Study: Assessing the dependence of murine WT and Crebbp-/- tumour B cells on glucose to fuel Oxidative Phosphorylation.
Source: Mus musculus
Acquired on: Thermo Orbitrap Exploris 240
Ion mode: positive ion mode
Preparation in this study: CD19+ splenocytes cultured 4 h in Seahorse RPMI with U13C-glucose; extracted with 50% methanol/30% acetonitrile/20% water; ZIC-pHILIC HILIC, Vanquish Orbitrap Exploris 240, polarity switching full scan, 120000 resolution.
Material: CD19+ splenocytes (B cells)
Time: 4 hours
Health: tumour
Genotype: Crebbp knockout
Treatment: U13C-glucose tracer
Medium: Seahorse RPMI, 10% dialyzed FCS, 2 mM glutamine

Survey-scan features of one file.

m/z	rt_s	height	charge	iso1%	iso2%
283.165	1153	6.4e4	-	-	-
285.243	1153	6.2e4	-	-	-
600.468	1153	6.1e4	-	-	-
284.197	1153	6.0e4	-	-	-
251.201	1153	6.0e4	-	-	-
338.267	1153	5.8e4	-	-	-
141.091	1153	5.8e4	-	-	-
257.211	1153	5.7e4	-	-	-
351.207	1153	5.6e4	-	-	-
370.332	1153	5.6e4	-	-	-
441.298	1153	5.4e4	-	-	-
252.049	1153	5.4e4	-	-	-
223.096	1153	5.4e4	-	-	-
328.321	1153	5.4e4	-	-	-
273.254	1153	5.3e4	-	-	-
556.442	1153	5.3e4	-	-	-
333.300	1153	5.1e4	-	-	-
243.196	1153	5.1e4	-	-	-
92.071	1153	5.0e4	-	-	-
279.159	1154	3.2e5	1	28	-
336.326	1154	3.2e5	1	28	-
316.285	1154	2.6e5	1	19	-
350.327	1154	2.2e5	-	-	-
297.160	1154	2.2e5	1	19	-
343.154	1154	2.1e5	1	24	-
332.149	1154	2.1e5	-	-	-
211.169	1154	1.8e5	-	-	-
315.123	1154	1.8e5	-	-	-
214.180	1154	1.6e5	-	-	-
236.201	1154	1.5e5	-	-	-
275.175	1154	1.5e5	-	-	-
261.160	1154	1.4e5	-	-	-
213.185	1154	1.3e5	-	-	-
314.269	1154	1.0e5	-	-	-
423.249	1154	1.0e5	-	-	-
285.185	1154	8.6e4	-	-	-
234.185	1154	8.4e4	-	-	-
286.238	1154	8.0e4	-	-	-
294.134	1154	7.7e4	-	-	-
289.274	1154	7.6e4	-	-	-
300.290	1154	7.6e4	-	-	-
239.201	1154	7.6e4	-	-	-
306.300	1154	7.5e4	-	-	-
277.155	1154	7.4e4	-	-	-
279.232	1154	6.9e4	-	-	-
265.216	1154	6.9e4	-	-	-
339.326	1154	6.5e4	-	-	-
492.324	1154	6.3e4	-	-	-
314.305	1154	6.3e4	-	-	-
399.108	1154	5.9e4	-	-	-
584.473	1154	5.7e4	-	-	-
275.258	1154	5.6e4	-	-	-
328.285	1154	5.3e4	-	-	-
425.363	1155	3.3e5	1	29	-
220.170	1155	1.8e5	-	-	-
360.181	1155	1.4e5	-	-	-
342.218	1155	1.3e5	-	-	-
570.458	1155	1.1e5	1	36	-
286.201	1155	1.0e5	-	-	-
200.165	1155	1.0e5	-	-	-
230.118	1155	9.4e4	-	-	-
243.207	1155	9.3e4	-	-	-
335.158	1155	8.8e4	-	-	-
290.269	1155	8.7e4	-	-	-
330.264	1155	8.6e4	-	-	-
420.332	1155	7.5e4	-	-	-
294.206	1155	6.6e4	-	-	-
539.163	1155	6.3e4	-	-	-
428.205	1155	5.9e4	-	-	-
258.243	1155	5.3e4	-	-	-
244.227	1155	5.2e4	-	-	-
376.319	1155	5.1e4	-	-	-
684.203	1156	4.2e5	1	68	42
353.207	1156	3.0e5	-	-	-
406.222	1156	2.7e5	1	22	-
208.170	1156	2.2e5	-	-	-
370.234	1156	1.9e5	1	21	-
250.178	1156	1.9e5	-	-	-
163.075	1156	1.8e5	-	-	-
331.202	1156	1.8e5	1	26	-
212.033	1156	1.7e5	-	-	-
149.060	1156	1.3e5	-	-	-
284.295	1156	1.3e5	-	-	-
193.159	1156	1.2e5	-	-	-
257.165	1156	1.2e5	-	-	-
388.212	1156	1.1e5	-	-	-
267.232	1156	1.1e5	-	-	-
256.264	1156	8.5e4	-	-	-
222.185	1156	8.0e4	-	-	-
225.185	1156	7.9e4	-	-	-
340.357	1156	7.4e4	-	-	-
249.185	1156	7.1e4	-	-	-
300.253	1156	6.9e4	-	-	-
161.096	1156	6.7e4	-	-	-
317.186	1156	6.5e4	-	-	-
512.416	1156	6.5e4	-	-	-
554.176	1156	6.1e4	-	-	-
179.118	1156	6.0e4	-	-	-
426.189	1156	5.9e4	-	-	-
177.055	1156	5.7e4	-	-	-
320.165	1156	5.3e4	-	-	-
150.128	1157	5.3e5	1	13	-
178.159	1157	3.2e5	1	14	-
172.133	1157	2.6e5	-	-	-
372.347	1157	2.0e5	1	23	-
243.149	1157	2.0e5	-	-	-
212.143	1157	1.7e5	-	-	-
267.174	1157	1.6e5	-	-	-
392.288	1157	1.6e5	-	-	-
612.181	1157	1.5e5	1	49	-
280.170	1157	1.3e5	-	-	-
447.346	1157	1.2e5	-	-	-
296.052	1157	1.1e5	-	-	-
413.266	1157	1.0e5	-	-	-
663.454	1157	8.8e4	1	51	-
311.164	1157	8.1e4	-	-	-
329.154	1157	7.8e4	-	-	-
269.190	1157	7.3e4	-	-	-
242.211	1157	7.1e4	-	-	-
421.234	1157	7.0e4	-	-	-
301.180	1157	6.3e4	-	-	-
680.481	1158	2.0e5	1	42	-
312.326	1158	2.0e5	1	27	-
354.337	1158	1.7e5	-	-	-
226.159	1158	1.4e5	-	-	-
198.128	1158	1.4e5	-	-	-
227.212	1158	1.0e5	-	-	-
249.127	1158	8.4e4	-	-	-
354.206	1158	7.6e4	-	-	-
212.104	1158	7.4e4	-	-	-
283.170	1158	7.2e4	-	-	-
240.171	1158	5.8e4	-	-	-
758.222	1159	2.3e5	1	62	51
166.975	1159	1.3e5	-	-	-
210.185	1159	1.2e5	-	-	-
180.102	1159	8.7e4	-	-	-
467.147	1159	7.2e4	-	-	-
358.163	1159	6.4e4	-	-	-
256.059	1160	1.4e5	-	-	-
339.621	1160	1.1e5	2	29	-
98.071	1162	3.3e5	-	-	-
103.087	1162	1.8e5	-	-	-
85.076	1162	1.7e5	-	-	-
311.056	1164	6.1e4	-	-	-
832.241	1166	1.4e5	1	73	66
515.988	1166	5.0e4	-	-	-
232.112	1167	4.3e5	1	18	-
274.274	1168	2.0e5	1	18	-
85.076	1169	4.2e5	-	-	-
103.087	1169	3.4e5	-	-	-
98.071	1169	2.2e5	-	-	-
246.243	1170	6.5e4	-	-	-
400.888	1171	5.4e4	-	-	-
98.071	1174	8.8e5	-	-	-
103.087	1174	5.8e5	-	-	-
124.087	1174	1.9e5	-	-	-
369.348	1175	9.7e4	1	24	-
147.092	1181	8.0e5	-	-	-
329.280	1181	9.4e4	-	-	-
85.076	1182	7.7e5	-	-	-
103.087	1182	3.7e5	-	-	-
258.097	1186	6.0e4	-	-	-
95.061	1190	9.7e5	-	-	-
103.087	1191	8.3e5	-	-	-
98.071	1191	5.8e5	-	-	-
119.082	1191	4.5e5	-	-	-
86.084	1191	9.5e4	-	-	-
87.055	1191	8.6e4	-	-	-
115.087	1191	7.5e4	-	-	-
101.071	1192	2.7e5	-	-	-
124.087	1192	2.1e5	-	-	-
110.071	1192	1.6e5	-	-	-
125.082	1192	1.6e5	-	-	-
122.071	1192	1.5e5	-	-	-
128.082	1192	1.3e5	-	-	-
172.072	1192	1.1e5	-	-	-
97.076	1192	9.5e4	-	-	-
126.103	1192	9.4e4	-	-	-
144.077	1192	8.4e4	-	-	-
195.123	1192	6.3e4	-	-	-
242.284	1194	7.0e4	-	-	-
195.123	1198	5.5e4	-	-	-
98.071	1202	8.5e5	-	-	-
103.087	1202	6.2e5	-	-	-
124.087	1202	3.3e5	-	-	-
101.071	1202	2.2e5	-	-	-
122.071	1202	1.2e5	-	-	-
110.071	1203	1.2e5	-	-	-
214.253	1203	7.4e4	-	-	-
76.039	1203	5.7e4	-	-	-
103.087	1209	7.2e5	-	-	-
124.087	1209	1.6e5	-	-	-
110.071	1209	1.5e5	-	-	-
122.071	1209	1.3e5	-	-	-
212.089	1211	7.9e4	-	-	-
212.089	1217	8.4e4	-	-	-
95.061	1218	8.1e5	-	-	-
103.087	1219	5.5e5	-	-	-
98.071	1219	4.4e5	-	-	-
101.071	1219	2.3e5	-	-	-
